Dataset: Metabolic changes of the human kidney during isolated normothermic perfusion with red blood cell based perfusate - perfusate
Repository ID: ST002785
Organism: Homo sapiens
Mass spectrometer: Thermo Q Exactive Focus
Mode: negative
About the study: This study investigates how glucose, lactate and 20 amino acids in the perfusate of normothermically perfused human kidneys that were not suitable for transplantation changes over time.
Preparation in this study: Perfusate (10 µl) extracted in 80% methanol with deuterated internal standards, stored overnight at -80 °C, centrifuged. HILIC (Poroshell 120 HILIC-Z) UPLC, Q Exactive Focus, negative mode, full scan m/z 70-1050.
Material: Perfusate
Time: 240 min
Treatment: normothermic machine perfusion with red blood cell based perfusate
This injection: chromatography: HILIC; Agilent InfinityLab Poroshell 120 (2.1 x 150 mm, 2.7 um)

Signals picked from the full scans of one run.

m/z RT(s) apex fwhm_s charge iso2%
150.059 661 3.5e4 8 - -
644.188 662 1.1e5 22 - -
444.176 662 8.9e4 10 - -
139.080 662 8.8e4 12 - -
179.073 662 4.8e4 5 - -
533.009 662 3.8e4 23 - -
305.098 662 3.6e4 3 - -
439.107 662 1.1e5 20 1 -
344.005 662 8.1e4 9 - -
123.027 662 5.1e4 62 - -
190.035 662 4.7e4 8 - -
138.074 662 4.5e4 10 - -
239.094 662 4.0e4 9 - -
96.986 662 3.5e4 9 - -
188.056 663 1.3e5 13 - -
159.095 663 6.9e4 7 - -
316.540 663 5.7e4 10 - -
391.045 663 1.1e5 7 1 -
445.968 663 4.8e4 7 - -
115.040 663 1.8e5 34 - -
678.037 663 5.6e4 8 - -
661.063 663 3.9e4 8 - -
405.027 663 3.5e4 4 - -
119.000 664 5.0e4 7 - -
446.965 664 3.8e4 6 - -
129.038 664 3.2e4 24 - -
663.058 664 3.1e4 3 - -
677.038 664 7.5e4 7 - -
671.162 664 4.4e4 7 - -
444.970 665 8.3e4 7 - -
335.035 665 6.5e4 7 - -
679.035 665 4.9e4 4 - -
157.021 665 2.6e5 8 2 -
201.025 665 1.1e5 10 - -
393.662 665 6.7e4 9 - -
600.138 665 6.4e4 7 1 -
122.032 665 4.1e4 8 - -
662.061 665 3.0e4 4 - -
411.019 665 7.5e4 7 - -
328.867 665 2.9e4 3 - -
216.070 666 9.4e4 10 - -
387.081 666 6.0e4 10 - -
97.959 666 2.8e4 9 - -
98.956 667 1.6e5 9 - -
178.963 667 4.2e4 6 - -
384.045 667 2.4e5 11 1 -
338.016 667 5.7e4 6 - -
299.565 667 4.3e4 8 2 -
643.089 667 9.7e4 7 1 -
649.192 667 3.5e4 10 - -
156.523 668 2.7e5 8 2 -
321.041 668 9.7e4 8 2 -
487.128 668 7.7e4 8 - -
111.000 668 5.9e4 195 - -
140.986 668 5.0e4 9 - -
476.083 668 4.2e4 7 - -
159.066 668 9.9e4 13 - -
583.173 668 4.9e4 9 - -
122.033 668 4.8e4 6 - -
160.935 668 3.4e4 15 - -
486.060 669 3.6e4 6 - -
229.040 669 3.6e4 6 - -
122.022 669 3.5e4 16 - -
118.942 669 3.1e4 11 - -
161.045 670 2.1e5 17 - -
290.951 670 7.5e4 8 - -
428.001 670 5.7e4 8 - -
646.256 670 5.3e4 9 - -
467.993 670 5.2e4 12 - -
265.148 670 4.0e4 21 - -
487.061 670 3.5e4 2 - -
311.168 670 3.4e4 25 - -
515.031 670 2.9e4 12 - -
247.093 670 1.6e5 14 - -
328.872 670 6.9e4 5 - -
315.057 670 6.2e4 4 - -
465.995 670 5.5e4 11 - -
119.000 670 5.1e4 7 - -
96.986 671 3.3e4 6 - -
203.104 671 4.8e4 13 - -
291.219 671 7.9e4 8 - -
140.986 671 5.0e4 3 - -
165.515 671 4.1e4 8 - -
273.073 672 1.1e5 16 - -
332.028 672 7.0e4 10 - -
187.072 672 4.2e4 19 - -
360.111 672 3.3e4 5 - -
311.019 672 7.8e4 9 - -
391.056 672 7.2e4 14 - -
393.043 672 6.0e4 10 - -
92.975 672 4.9e4 15 - -
122.032 672 3.9e4 3 - -
407.007 672 3.2e4 8 - -
687.139 672 1.6e5 10 1 -
337.019 672 8.8e4 10 - -
369.060 672 5.6e4 8 - -
159.939 672 5.0e4 15 - -
205.071 673 9.5e4 32 - -
343.066 673 9.1e4 8 2 -
425.017 673 9.0e4 10 - -
212.005 673 5.8e4 7 - -
340.020 673 5.7e4 8 - -
638.095 673 4.6e4 8 - -
508.086 673 2.9e4 5 - -
494.049 673 2.6e5 4 2 -
421.042 673 2.1e5 17 1 -
165.009 673 1.4e5 10 2 -
472.573 673 1.3e5 5 2 -
159.114 673 6.3e4 11 - -
77.298 673 4.6e4 10 - -
358.143 673 4.5e4 9 - -
505.039 673 4.3e4 4 - -
411.033 673 4.3e4 9 - -
946.144 673 4.2e4 5 - -
989.094 673 3.1e4 6 - -
183.991 673 3.0e4 9 - -
169.976 673 5.7e4 10 - -
244.001 673 4.4e4 10 - -
117.056 673 4.0e4 36 - -
434.072 673 3.3e4 5 - -
75.009 673 3.2e4 18 - -
721.066 674 1.5e5 8 1 10
377.025 674 5.6e4 6 - -
637.591 674 3.7e4 5 - -
681.047 674 2.9e4 8 - -
119.069 674 5.1e4 6 - -
366.985 674 4.9e4 11 - -
168.006 674 4.8e4 10 - -
308.552 674 3.7e4 10 - -
96.986 674 3.3e4 4 - -
330.534 674 2.9e4 2 - -
88.040 675 1.9e5 2 - -
217.003 675 1.7e5 15 - -
504.994 675 5.9e4 11 - -
484.099 675 3.5e4 7 - -
98.967 675 5.1e4 40 - -
131.035 675 1.7e5 12 - -
160.061 675 5.7e4 17 - -
114.934 675 3.2e4 38 - -
130.948 676 1.3e5 17 - -
122.025 676 4.3e4 29 - -
329.193 676 4.7e4 3 - -
125.900 676 3.0e4 13 - -
291.218 676 4.8e4 4 - -
119.069 676 4.7e4 7 - -
386.039 676 4.5e4 8 - -
122.033 676 3.8e4 4 - -
186.986 677 5.1e4 14 - -
580.162 677 3.4e4 7 - -
423.038 677 7.1e4 17 - -
174.992 677 3.5e4 10 - -
175.036 678 5.7e4 11 - -
187.024 678 4.3e4 14 - -
416.597 678 5.0e4 11 2 -
310.054 678 3.6e4 9 - -
270.003 678 1.2e5 25 - -
833.194 678 3.5e4 9 - -
125.900 678 3.4e4 6 - -
329.187 678 2.8e4 1 - -
88.040 679 1.8e5 23 - -
349.098 679 7.8e4 72 - -
140.986 679 4.8e4 13 - -
271.998 679 4.6e4 23 - -
364.055 679 4.3e4 31 - -
185.989 679 3.7e4 16 - -
122.033 679 3.6e4 4 - -
287.943 679 3.2e4 5 - -
184.994 680 4.0e4 39 - -
370.061 680 3.7e4 19 - -
96.986 680 3.2e4 3 - -
416.096 680 1.4e5 11 - -
388.999 680 6.6e4 9 - -
424.077 680 2.9e4 24 - -
140.917 681 1.3e5 16 - -
156.005 681 1.1e5 201 - -
126.056 681 7.0e4 10 - -
125.024 681 3.2e4 16 - -
290.948 681 2.9e4 10 - -
418.031 682 1.3e5 10 - -
96.976 682 9.9e4 27 - -
171.006 682 5.6e4 10 - -
91.031 682 3.0e4 3 - -
461.980 682 1.5e5 11 1 97
159.078 682 5.5e4 8 - -
136.891 682 5.1e4 22 - -
420.027 682 4.4e4 9 - -
163.025 683 2.4e5 29 - -
122.907 683 9.3e4 15 - -
198.077 683 3.5e4 8 - -
549.166 683 2.9e4 13 - -
136.991 683 4.9e4 73 - -
157.005 683 6.8e4 194 - -
861.267 683 4.5e4 8 1 -
212.971 683 3.0e4 10 - -
247.990 684 4.1e4 10 - -
122.033 684 3.7e4 11 - -
226.072 684 4.2e4 11 - -
96.986 684 3.9e4 9 - -
143.915 684 3.1e4 18 - -
790.243 685 6.8e4 10 1 26
